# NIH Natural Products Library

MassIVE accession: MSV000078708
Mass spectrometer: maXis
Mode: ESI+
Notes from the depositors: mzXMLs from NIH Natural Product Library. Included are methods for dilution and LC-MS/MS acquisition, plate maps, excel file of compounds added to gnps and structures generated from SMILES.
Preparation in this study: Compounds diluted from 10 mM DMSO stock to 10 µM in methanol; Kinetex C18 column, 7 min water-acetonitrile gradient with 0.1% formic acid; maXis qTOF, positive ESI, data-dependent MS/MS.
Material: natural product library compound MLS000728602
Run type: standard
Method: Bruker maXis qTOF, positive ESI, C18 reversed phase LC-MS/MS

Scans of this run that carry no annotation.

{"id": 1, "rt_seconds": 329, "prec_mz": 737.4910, "peaks": {"107.967": 88, "133.085": 90, "179.112": 74, "360.992": 76, "414.969": 76, "487.327": 86, "523.661": 84, "591.164": 92, "603.382": 76, "735.789": 100}}

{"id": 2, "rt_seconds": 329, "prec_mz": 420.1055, "peaks": {"242.088": 100, "261.127": 34, "273.176": 35, "277.053": 56, "279.016": 35, "279.049": 41, "295.063": 57, "297.024": 38, "311.065": 80, "337.093": 42}}

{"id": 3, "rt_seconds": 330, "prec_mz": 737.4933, "peaks": {"146.969": 8, "320.907": 7, "345.417": 7, "397.206": 8, "424.155": 12, "437.734": 7, "542.176": 10, "576.778": 7, "586.661": 7, "737.495": 100}}

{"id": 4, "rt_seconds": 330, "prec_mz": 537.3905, "peaks": {"133.980": 47, "136.973": 36, "222.923": 39, "264.975": 36, "270.958": 46, "289.099": 37, "362.248": 39, "431.944": 45, "526.013": 46, "537.391": 100}}

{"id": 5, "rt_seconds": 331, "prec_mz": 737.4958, "peaks": {"128.106": 5, "161.138": 5, "322.713": 5, "375.956": 4, "438.176": 5, "505.323": 5, "554.109": 5, "582.148": 4, "602.551": 5, "737.507": 100}}

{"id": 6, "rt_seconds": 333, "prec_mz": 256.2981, "peaks": {"139.841": 42, "142.982": 25, "185.903": 8, "199.860": 23, "211.120": 15, "215.919": 19, "217.935": 13, "234.956": 23, "240.773": 35, "256.299": 100}}

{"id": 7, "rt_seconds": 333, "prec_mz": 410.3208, "peaks": {"224.111": 51, "224.919": 48, "241.081": 47, "243.116": 44, "279.047": 77, "297.064": 100, "324.238": 46, "325.052": 45, "330.186": 53, "410.325": 48}}

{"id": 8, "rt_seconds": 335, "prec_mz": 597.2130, "peaks": {"138.016": 22, "149.057": 26, "257.943": 26, "262.973": 29, "447.945": 20, "476.313": 21, "482.194": 100, "482.392": 20, "483.201": 33, "484.234": 27}}

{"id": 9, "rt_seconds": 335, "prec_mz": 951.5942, "peaks": {"107.969": 46, "255.809": 44, "319.230": 44, "397.976": 65, "437.201": 84, "448.851": 54, "537.407": 100, "690.944": 44, "718.182": 48, "788.350": 47}}

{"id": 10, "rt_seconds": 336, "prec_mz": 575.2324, "peaks": {"180.104": 34, "203.068": 31, "215.075": 43, "243.065": 19, "261.094": 19, "262.112": 23, "354.170": 22, "432.216": 100, "433.221": 47, "434.220": 18}}

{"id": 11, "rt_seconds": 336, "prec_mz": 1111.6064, "peaks": {"194.037": 27, "311.117": 28, "464.104": 26, "482.203": 57, "483.201": 37, "593.896": 26, "595.983": 26, "597.222": 100, "598.223": 92, "828.692": 30}}

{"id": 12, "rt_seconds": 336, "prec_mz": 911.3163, "peaks": {"337.102": 11, "482.194": 100, "483.201": 31, "583.807": 11, "589.113": 10, "597.221": 74, "598.224": 33, "599.221": 13, "599.256": 11, "682.844": 10}}

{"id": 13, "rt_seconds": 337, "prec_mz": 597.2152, "peaks": {"156.027": 13, "209.049": 14, "216.082": 16, "472.788": 15, "475.666": 15, "482.193": 100, "482.302": 14, "483.201": 48, "484.202": 29, "597.216": 32}}

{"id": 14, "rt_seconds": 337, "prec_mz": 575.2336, "peaks": {"110.097": 28, "153.114": 31, "189.094": 32, "215.073": 29, "245.083": 32, "260.091": 60, "338.141": 54, "354.172": 50, "432.215": 100, "433.230": 38}}

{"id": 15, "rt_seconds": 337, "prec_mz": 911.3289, "peaks": {"338.110": 22, "378.871": 21, "427.933": 28, "461.231": 25, "482.196": 100, "483.203": 43, "597.220": 87, "598.229": 65, "599.222": 22, "660.857": 20}}

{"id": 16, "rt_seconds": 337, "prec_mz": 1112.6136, "peaks": {"194.033": 29, "195.027": 23, "298.896": 19, "482.200": 62, "483.198": 20, "597.222": 100, "597.748": 25, "598.222": 37, "981.966": 19, "994.285": 19}}

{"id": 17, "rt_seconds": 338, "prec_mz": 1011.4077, "peaks": {"437.199": 41, "438.184": 33, "482.187": 86, "483.211": 55, "597.224": 100, "599.233": 50, "819.419": 37, "830.822": 37, "832.121": 44, "980.345": 33}}

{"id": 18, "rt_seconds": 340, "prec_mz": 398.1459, "peaks": {"156.065": 11, "181.139": 13, "210.958": 14, "218.097": 12, "257.079": 13, "258.084": 34, "273.101": 100, "274.111": 11, "335.174": 13, "384.177": 12}}

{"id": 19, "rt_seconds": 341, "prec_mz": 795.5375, "peaks": {"285.183": 10, "303.074": 9, "331.207": 11, "413.948": 12, "425.183": 10, "426.058": 13, "529.113": 9, "575.751": 10, "653.714": 13, "795.545": 100}}

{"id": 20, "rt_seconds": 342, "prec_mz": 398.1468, "peaks": {"155.059": 100, "169.076": 27, "233.074": 42, "246.088": 26, "258.082": 90, "272.096": 32, "273.101": 32, "274.107": 86, "283.067": 26, "290.970": 26}}

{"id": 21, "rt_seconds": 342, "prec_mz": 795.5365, "peaks": {"158.967": 83, "306.866": 61, "326.878": 100, "430.147": 58, "524.125": 53, "549.276": 86, "554.714": 54, "609.759": 63, "677.192": 63, "789.065": 61}}

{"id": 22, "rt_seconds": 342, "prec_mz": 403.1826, "peaks": {"155.060": 45, "242.087": 67, "244.079": 47, "247.095": 66, "258.078": 92, "259.077": 51, "273.102": 92, "274.098": 97, "291.115": 100, "403.179": 45}}

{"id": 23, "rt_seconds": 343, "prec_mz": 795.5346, "peaks": {"220.943": 86, "255.949": 78, "369.783": 100, "409.981": 88, "488.733": 83, "614.392": 84, "633.021": 76, "667.242": 78, "749.472": 86, "786.702": 90}}

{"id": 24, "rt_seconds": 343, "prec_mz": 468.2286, "peaks": {"158.088": 57, "205.079": 57, "259.990": 49, "275.146": 60, "276.108": 66, "282.100": 50, "285.104": 56, "288.125": 58, "318.132": 100, "414.211": 53}}

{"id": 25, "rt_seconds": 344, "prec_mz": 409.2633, "peaks": {"169.003": 96, "214.893": 100, "233.126": 80, "237.106": 78, "289.248": 100, "303.882": 87, "339.216": 83, "342.247": 76, "388.163": 100, "406.294": 76}}

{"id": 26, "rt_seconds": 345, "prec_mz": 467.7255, "peaks": {"121.063": 43, "129.992": 37, "227.067": 39, "240.092": 38, "254.115": 37, "274.094": 37, "318.138": 100, "319.144": 43, "413.948": 44, "415.172": 37}}

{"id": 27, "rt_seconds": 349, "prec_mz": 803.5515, "peaks": {"134.998": 13, "139.072": 12, "272.206": 12, "341.202": 11, "347.847": 12, "369.213": 13, "473.065": 13, "513.471": 15, "537.391": 100, "538.403": 33}}

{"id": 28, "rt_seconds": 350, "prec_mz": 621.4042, "peaks": {"235.117": 66, "240.964": 63, "277.048": 59, "279.062": 74, "282.902": 60, "319.916": 59, "357.144": 79, "359.051": 100, "426.292": 59, "579.323": 60}}

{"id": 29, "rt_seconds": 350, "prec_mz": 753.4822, "peaks": {"122.028": 100, "233.101": 65, "234.907": 52, "300.864": 85, "343.109": 48, "343.154": 77, "425.782": 46, "476.743": 62, "551.283": 68, "577.131": 61}}

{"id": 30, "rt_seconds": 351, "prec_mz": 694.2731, "peaks": {"156.085": 5, "220.934": 6, "284.098": 6, "291.187": 5, "346.168": 6, "428.115": 100, "429.117": 28, "430.108": 39, "430.316": 8, "431.116": 8}}
